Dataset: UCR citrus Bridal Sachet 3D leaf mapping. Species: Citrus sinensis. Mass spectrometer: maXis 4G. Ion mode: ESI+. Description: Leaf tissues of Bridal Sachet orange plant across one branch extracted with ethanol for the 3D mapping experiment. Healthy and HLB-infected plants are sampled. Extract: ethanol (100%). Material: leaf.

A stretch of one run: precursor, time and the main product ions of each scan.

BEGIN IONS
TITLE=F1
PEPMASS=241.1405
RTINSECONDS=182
241.142 100
226.101 8
180.141 7
134.960 5
225.133 5
END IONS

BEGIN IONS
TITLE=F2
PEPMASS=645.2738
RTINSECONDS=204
645.273 100
483.220 12
331.129 6
332.125 6
643.262 6
325.284 5
549.777 4
137.055 4
332.059 4
395.294 4
426.260 4
483.274 4
250.096 4
625.234 4
310.084 3
640.144 3
158.910 3
81.036 3
213.051 3
431.085 3
203.048 3
339.072 3
364.165 3
207.133 3
244.994 3
253.075 3
308.096 3
412.128 3
540.170 3
630.522 3
120.052 3
208.157 3
211.062 3
243.105 3
275.127 3
423.127 3
END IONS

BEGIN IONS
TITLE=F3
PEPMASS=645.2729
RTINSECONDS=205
645.272 100
178.054 9
127.035 7
595.217 7
189.067 6
238.055 6
400.133 6
555.786 6
599.076 6
493.655 6
109.099 6
207.061 6
87.043 5
194.118 5
290.060 5
381.755 5
133.086 5
281.084 5
281.154 5
633.678 5
379.315 5
642.271 5
351.193 5
171.119 4
393.151 4
486.110 4
149.064 4
337.117 4
85.030 4
175.041 4
177.004 4
208.071 4
313.139 4
338.207 4
563.146 4
482.244 4
END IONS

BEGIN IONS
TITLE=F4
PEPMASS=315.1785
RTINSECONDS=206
315.176 100
105.035 11
146.032 7
202.987 6
313.208 6
270.151 6
285.137 6
264.093 5
228.161 5
284.354 5
227.110 5
146.998 5
271.011 5
292.147 5
262.032 4
103.076 4
133.106 4
195.031 4
285.083 4
144.077 4
216.028 4
297.048 4
145.050 4
273.050 4
301.132 4
139.037 4
257.237 4
254.056 3
181.038 3
178.053 3
207.068 3
295.235 3
245.134 3
177.052 3
199.129 2
END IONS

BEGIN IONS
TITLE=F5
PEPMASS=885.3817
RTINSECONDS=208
885.383 100
146.061 63
330.150 30
212.120 21
298.115 19
331.152 19
177.051 18
234.115 18
644.317 17
176.071 16
569.310 15
883.392 15
157.097 14
376.129 14
147.043 14
312.091 14
520.149 14
564.044 14
118.062 13
288.113 13
355.113 13
162.054 12
379.178 12
613.170 12
131.048 12
229.172 12
287.160 12
319.132 12
287.060 12
467.022 12
120.090 11
359.127 11
405.102 11
581.260 11
168.084 10
260.107 10
END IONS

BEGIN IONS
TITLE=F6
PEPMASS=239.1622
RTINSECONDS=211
239.161 100
177.049 25
194.166 15
182.099 13
210.007 13
229.021 13
237.028 12
134.089 11
147.116 11
232.092 11
115.003 10
181.123 10
198.053 10
214.958 10
160.994 10
89.964 9
123.081 9
217.109 9
220.008 9
179.111 9
192.106 8
225.116 8
126.070 8
122.024 7
END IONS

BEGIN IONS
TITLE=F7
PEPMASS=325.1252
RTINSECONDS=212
325.122 100
286.105 14
173.107 14
163.047 13
275.083 13
99.037 13
264.026 13
265.103 13
243.147 12
191.114 11
265.156 11
285.348 11
308.098 10
97.070 10
117.101 10
263.004 9
297.139 9
307.143 9
135.111 9
177.009 9
154.121 9
219.017 9
219.042 9
115.074 8
144.093 8
323.181 8
161.003 7
231.082 7
137.136 7
251.157 7
264.138 7
283.125 7
297.092 7
308.175 7
191.021 7
315.145 7
END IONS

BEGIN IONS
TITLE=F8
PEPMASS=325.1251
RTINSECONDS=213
325.126 100
293.152 20
300.141 17
315.146 17
323.180 16
227.088 16
244.992 11
174.099 11
177.054 10
323.143 10
186.988 9
251.188 9
243.151 9
238.045 9
297.097 9
232.130 9
244.093 9
269.974 8
260.287 8
316.162 8
99.040 8
297.192 8
312.085 8
79.054 7
158.996 7
177.072 7
229.073 7
281.022 7
301.125 7
312.319 7
175.135 7
175.152 7
176.095 7
262.024 7
243.122 6
246.949 6
END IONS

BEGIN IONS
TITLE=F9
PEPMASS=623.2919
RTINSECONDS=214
281.175 100
299.185 79
207.137 15
300.187 15
282.179 12
171.118 8
461.237 7
163.063 6
208.140 4
351.107 4
177.114 3
281.136 3
301.193 3
93.066 3
443.243 3
623.287 3
376.672 3
283.177 3
588.201 3
621.191 3
189.122 2
255.149 2
291.107 2
620.207 2
97.035 2
161.127 2
179.146 2
469.151 2
541.204 2
147.115 2
413.259 2
157.045 2
325.114 2
572.186 2
165.125 2
287.950 2
END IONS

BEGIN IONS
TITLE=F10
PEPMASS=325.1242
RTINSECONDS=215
325.128 100
158.996 14
93.069 12
272.092 11
254.128 10
289.205 10
84.960 10
245.901 10
316.146 10
213.074 9
315.142 9
281.216 8
91.054 8
175.070 8
242.112 8
321.166 8
109.030 8
223.097 8
151.112 7
241.112 7
253.112 7
112.087 6
115.069 6
177.051 6
237.031 6
271.108 6
207.043 6
287.238 5
307.207 5
323.240 5
315.352 4
END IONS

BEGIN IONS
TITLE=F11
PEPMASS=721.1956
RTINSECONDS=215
207.066 100
175.038 63
208.071 19
179.070 18
216.984 13
219.113 13
132.019 12
673.151 12
201.004 12
147.046 11
207.106 11
111.043 11
203.947 11
206.058 11
437.102 11
182.045 10
360.121 10
211.101 10
351.097 10
441.290 10
709.737 10
119.055 9
147.116 9
166.129 9
251.163 9
717.365 9
150.090 9
175.079 9
240.125 9
323.128 9
499.217 9
505.276 9
136.042 8
281.169 8
315.042 8
335.065 8
END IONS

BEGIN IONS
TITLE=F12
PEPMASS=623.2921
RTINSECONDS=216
281.173 100
299.183 45
282.175 18
207.136 13
171.116 11
443.231 9
177.054 7
163.065 6
147.116 4
621.207 4
300.185 4
113.099 4
161.132 4
376.664 3
187.072 3
461.230 3
565.159 3
377.196 3
416.099 3
93.066 3
141.100 3
307.272 3
315.140 3
448.142 3
325.114 3
621.277 3
85.028 3
263.114 3
540.008 3
339.274 3
383.660 3
465.698 3
129.069 2
133.062 2
258.047 2
380.662 2
END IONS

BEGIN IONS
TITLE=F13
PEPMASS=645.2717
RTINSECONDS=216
645.278 100
282.996 16
391.062 14
177.056 13
397.228 12
281.179 12
109.062 11
149.055 11
581.662 11
127.035 11
109.027 10
145.040 10
545.593 10
642.268 10
282.173 9
314.088 9
442.078 9
185.100 9
340.160 9
98.974 8
484.281 8
136.080 8
145.060 8
174.056 8
182.083 8
289.057 8
304.111 8
321.164 8
125.059 8
207.063 8
642.358 8
119.048 7
143.088 7
341.084 7
409.078 7
424.880 7
END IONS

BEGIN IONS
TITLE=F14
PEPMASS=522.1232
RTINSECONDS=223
522.124 100
274.071 83
275.078 18
231.055 10
519.673 3
274.141 2
519.218 2
507.500 2
512.312 2
238.214 2
276.071 2
148.109 2
507.479 2
513.798 2
177.057 2
259.049 2
165.051 2
473.084 2
507.686 2
389.125 2
222.046 2
362.127 2
498.519 2
213.043 2
273.170 2
233.066 1
237.173 1
468.778 1
230.037 1
273.888 1
470.146 1
501.173 1
508.994 1
109.026 1
174.027 1
203.052 1
END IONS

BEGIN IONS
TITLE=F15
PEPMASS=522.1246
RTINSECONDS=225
274.069 100
522.124 56
275.074 18
231.055 10
173.094 6
231.084 6
507.491 6
127.041 5
233.065 5
375.346 5
261.051 4
155.095 4
313.151 4
331.169 4
425.376 4
218.117 4
323.265 4
429.659 4
498.498 4
189.051 4
520.286 4
209.119 4
365.997 4
437.131 4
478.136 4
215.117 3
230.049 3
416.174 3
178.025 3
234.986 3
257.158 3
325.116 3
411.154 3
333.098 3
235.148 2
275.240 2
END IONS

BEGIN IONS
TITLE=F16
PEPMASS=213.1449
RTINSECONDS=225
213.144 100
125.991 7
121.106 7
109.029 6
173.136 5
145.089 5
END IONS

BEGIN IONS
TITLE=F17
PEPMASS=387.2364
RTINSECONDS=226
387.234 100
81.069 3
343.074 2
326.110 2
178.060 2
361.023 2
207.066 2
275.208 2
188.968 2
253.070 2
341.123 2
345.118 2
177.054 2
261.117 2
229.146 1
368.276 1
373.168 1
385.223 1
269.132 1
363.211 1
383.835 1
266.080 1
302.949 1
268.064 1
END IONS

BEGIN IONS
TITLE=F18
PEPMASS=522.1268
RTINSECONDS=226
274.073 100
522.121 99
434.139 17
199.113 14
177.058 14
103.075 14
293.135 14
221.189 13
263.989 13
210.090 12
168.048 12
266.184 12
275.062 12
303.145 12
329.051 11
240.117 11
515.725 11
275.087 11
277.052 11
276.062 10
229.107 10
267.075 10
444.191 10
85.021 9
253.159 9
257.222 9
267.033 9
273.139 9
402.720 9
479.063 9
486.250 9
520.339 9
175.075 9
228.062 9
317.163 9
218.077 8
END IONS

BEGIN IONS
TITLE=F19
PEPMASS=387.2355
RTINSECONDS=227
387.235 100
345.109 5
275.197 3
285.139 3
295.096 3
321.097 3
342.959 3
95.087 3
245.192 3
293.212 3
213.112 3
385.282 3
270.133 2
269.136 2
277.218 2
283.088 2
END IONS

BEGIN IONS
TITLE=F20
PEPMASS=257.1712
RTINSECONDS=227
257.172 100
255.158 12
250.094 7
85.032 4
177.111 4
145.098 3
251.121 3
193.124 3
191.979 3
186.062 3
250.958 3
147.080 3
162.049 2
203.108 2
133.030 2
197.062 2
249.125 2
145.045 2
105.031 2
239.115 2
224.045 1
165.161 1
172.804 1
END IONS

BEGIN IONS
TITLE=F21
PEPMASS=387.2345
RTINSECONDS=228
387.236 100
385.289 15
385.220 12
244.099 11
177.056 10
353.209 8
331.086 8
275.198 6
317.084 6
332.123 6
344.105 6
311.142 5
353.105 5
385.190 5
374.057 3
END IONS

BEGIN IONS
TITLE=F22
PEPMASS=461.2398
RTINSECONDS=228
281.176 100
109.029 12
282.176 11
299.177 11
197.079 10
156.105 10
163.042 9
251.104 9
127.074 9
105.072 9
334.027 8
223.198 8
148.989 8
443.208 7
133.100 6
397.183 6
161.059 6
179.146 6
285.089 6
163.109 6
284.201 5
205.060 5
356.032 5
260.202 5
159.132 4
177.164 4
178.999 4
219.996 4
161.100 4
283.976 4
107.044 3
189.104 3
END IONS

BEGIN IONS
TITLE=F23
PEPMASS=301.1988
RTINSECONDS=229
301.198 100
265.039 15
297.099 13
281.181 11
164.079 9
116.947 9
216.108 5
END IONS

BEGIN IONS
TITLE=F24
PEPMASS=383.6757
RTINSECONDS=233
383.678 100
374.668 28
368.669 17
136.076 10
375.667 8
375.192 8
369.664 6
366.178 6
370.672 6
289.065 5
234.128 5
348.192 5
304.132 4
327.126 4
341.097 4
354.651 4
177.124 4
281.108 4
225.112 4
226.098 4
237.050 4
313.140 4
328.129 4
369.701 4
241.137 4
296.108 4
309.124 4
360.663 4
381.203 4
84.049 4
186.073 4
270.057 4
130.107 3
312.145 3
376.671 3
369.173 3
END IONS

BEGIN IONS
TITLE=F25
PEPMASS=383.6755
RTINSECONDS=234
383.676 100
368.668 20
374.666 19
246.080 9
360.662 8
219.110 6
224.096 6
271.096 5
285.127 5
354.671 5
295.082 5
305.139 5
256.083 4
375.169 4
218.015 4
290.114 4
305.036 4
326.660 4
181.167 4
305.274 4
361.122 4
239.108 4
335.161 4
131.046 4
270.117 4
321.156 4
84.083 4
242.032 4
330.073 4
219.002 4
313.140 4
121.076 3
243.110 3
245.116 3
318.147 3
369.670 3
END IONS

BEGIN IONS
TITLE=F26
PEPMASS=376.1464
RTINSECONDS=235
376.147 100
130.065 25
170.062 10
131.074 6
345.064 6
312.152 6
363.143 5
312.119 5
195.012 5
260.092 5
240.099 4
367.148 4
256.089 4
177.033 4
270.052 4
296.065 4
314.134 4
330.115 4
366.684 4
130.024 3
130.036 3
156.042 3
191.162 3
333.105 3
128.050 3
334.149 3
369.664 3
133.054 3
330.170 3
360.083 3
143.011 3
314.111 3
315.130 3
318.190 3
121.102 3
269.095 3
END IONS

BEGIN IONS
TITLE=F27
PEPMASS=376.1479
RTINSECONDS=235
376.145 100
130.066 25
345.054 21
231.024 9
321.115 7
299.333 7
339.392 7
170.061 7
233.086 7
164.006 6
260.082 6
224.084 6
250.038 6
282.113 6
297.071 6
250.013 6
257.106 6
360.085 6
239.072 5
223.006 5
290.125 5
280.981 5
285.039 5
360.669 5
374.143 5
205.084 5
274.091 5
323.104 5
357.178 5
230.072 4
362.160 4
274.046 4
309.051 4
END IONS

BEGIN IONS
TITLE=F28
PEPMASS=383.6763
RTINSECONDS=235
383.676 100
374.667 11
375.170 10
144.078 7
85.031 7
131.067 7
240.065 7
269.058 7
105.039 6
230.057 6
272.114 6
245.111 6
369.174 6
306.083 6
192.100 5
221.031 5
270.946 5
313.133 5
222.054 5
282.081 5
339.219 5
352.672 5
366.049 5
259.065 5
381.260 5
227.089 5
288.059 5
292.111 5
109.102 4
265.053 4
352.151 4
354.146 4
249.031 4
299.135 4
336.139 4
350.123 4
END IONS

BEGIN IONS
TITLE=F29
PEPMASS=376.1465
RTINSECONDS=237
376.147 100
130.067 23
224.103 16
165.063 10
367.138 10
176.066 10
195.105 10
312.016 10
312.079 9
219.084 9
258.945 9
170.057 8
297.124 8
95.082 7
150.070 7
257.023 7
374.142 7
205.050 7
249.071 7
335.200 7
335.949 6
211.026 6
374.243 6
287.027 6
142.938 5
351.002 5
END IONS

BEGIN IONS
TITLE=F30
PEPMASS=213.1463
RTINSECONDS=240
213.147 100
212.165 28
213.094 7
END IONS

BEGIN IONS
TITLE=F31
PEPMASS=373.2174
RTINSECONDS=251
373.216 100
371.240 18
323.156 13
330.127 13
215.945 11
271.089 11
306.829 11
366.988 11
289.108 10
245.029 10
305.103 10
284.123 9
302.087 9
313.195 9
363.149 9
79.017 8
276.025 7
END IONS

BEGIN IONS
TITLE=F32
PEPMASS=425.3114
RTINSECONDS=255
117.090 100
425.315 79
175.131 64
233.174 27
295.180 22
423.240 20
355.890 19
251.190 17
291.170 16
234.190 15
117.070 14
406.229 14
177.052 13
301.074 12
301.104 12
374.157 12
295.883 12
393.186 11
423.078 11
163.029 9
175.154 9
116.076 9
118.094 9
417.185 9
177.009 8
275.004 8
291.213 8
367.268 7
361.092 7
234.949 6
369.276 5
END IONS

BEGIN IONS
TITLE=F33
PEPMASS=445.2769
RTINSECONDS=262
445.277 100
443.266 11
325.217 2
346.063 2
271.056 2
261.133 2
316.666 1
410.166 1
383.156 1
431.965 1
355.060 1
417.671 1
405.104 1
329.060 1
389.179 1
411.233 1
417.176 1
163.039 1
372.960 1
434.096 1
203.148 1
283.056 1
427.194 1
289.084 1
325.080 1
375.849 1
383.199 1
201.020 1
232.970 1
366.080 1
374.128 1
409.243 1
407.290 1
435.073 1
436.888 1
443.318 1
END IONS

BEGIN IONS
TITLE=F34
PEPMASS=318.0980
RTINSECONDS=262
285.063 100
302.053 47
257.066 34
143.092 29
179.184 27
279.078 26
300.046 25
275.099 24
257.090 22
260.049 21
123.121 20
186.061 20
246.973 20
286.100 20
289.103 19
303.077 19
145.027 16
293.046 16
229.082 16
274.073 9
END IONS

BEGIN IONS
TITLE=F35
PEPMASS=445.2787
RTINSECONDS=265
445.276 100
408.181 2
181.063 2
173.098 2
310.186 2
374.655 2
329.076 1
442.393 1
257.120 1
441.653 1
END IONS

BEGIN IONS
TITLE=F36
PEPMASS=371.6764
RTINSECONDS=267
371.675 100
349.662 30
340.660 12
327.154 11
335.664 8
326.659 7
343.081 7
257.110 5
341.154 5
340.156 4
314.147 4
314.074 4
351.664 3
358.681 3
363.184 3
193.089 3
344.081 3
203.071 3
225.101 3
242.098 3
185.013 3
224.033 3
259.092 3
299.139 3
332.129 3
350.164 3
252.098 3
258.080 3
323.034 3
328.652 3
181.036 3
249.114 3
199.136 3
353.654 3
175.115 3
328.143 3
END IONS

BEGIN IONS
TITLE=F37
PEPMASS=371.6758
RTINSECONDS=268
371.675 100
343.080 64
327.650 23
340.654 19
349.663 18
358.106 15
344.089 14
315.088 12
341.159 7
313.074 7
335.663 6
329.100 6
350.171 5
357.100 5
343.130 5
328.053 4
326.655 4
328.153 4
299.141 4
153.017 4
316.086 4
314.150 3
261.099 3
299.055 3
271.071 3
163.041 3
327.044 3
178.994 3
292.129 3
300.150 3
270.128 3
337.143 3
350.676 3
262.124 3
362.673 3
364.672 3
END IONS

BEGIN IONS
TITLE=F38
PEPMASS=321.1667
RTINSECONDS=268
321.167 100
177.060 11
191.030 10
221.065 10
244.994 9
107.069 7
200.121 7
317.246 6
155.091 6
277.096 5
END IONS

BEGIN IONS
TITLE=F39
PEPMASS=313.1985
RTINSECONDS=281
313.198 100
219.021 12
82.076 9
255.176 8
93.070 8
206.067 8
239.159 7
287.148 6
181.120 5
311.181 5
235.198 5
259.075 5
END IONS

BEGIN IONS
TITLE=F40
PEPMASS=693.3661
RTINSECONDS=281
693.369 100
649.375 81
445.317 22
650.388 18
590.353 15
607.344 14
166.022 9
469.213 8
609.427 8
583.161 7
161.125 6
385.251 6
446.871 6
528.159 6
605.367 6
649.486 6
690.135 6
608.353 5
626.154 5
644.378 5
691.229 5
262.802 5
285.163 5
690.419 5
487.930 5
292.160 4
589.367 4
679.262 4
203.105 4
229.976 4
273.061 4
650.345 4
676.264 4
690.325 4
427.295 4
391.085 3
END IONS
